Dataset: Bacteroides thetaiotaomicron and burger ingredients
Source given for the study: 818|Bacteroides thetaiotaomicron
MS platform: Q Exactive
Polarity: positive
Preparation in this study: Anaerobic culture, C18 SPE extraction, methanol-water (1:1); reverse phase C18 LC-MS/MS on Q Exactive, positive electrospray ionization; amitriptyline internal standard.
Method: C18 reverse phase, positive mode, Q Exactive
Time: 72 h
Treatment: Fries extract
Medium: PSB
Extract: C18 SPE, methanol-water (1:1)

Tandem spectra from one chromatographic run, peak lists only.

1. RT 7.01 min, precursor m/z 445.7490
445.7472 100
411.9271 6
229.1567 5
92.0505 6
91.8916 13
91.8857 11
86.0967 7
70.0656 16
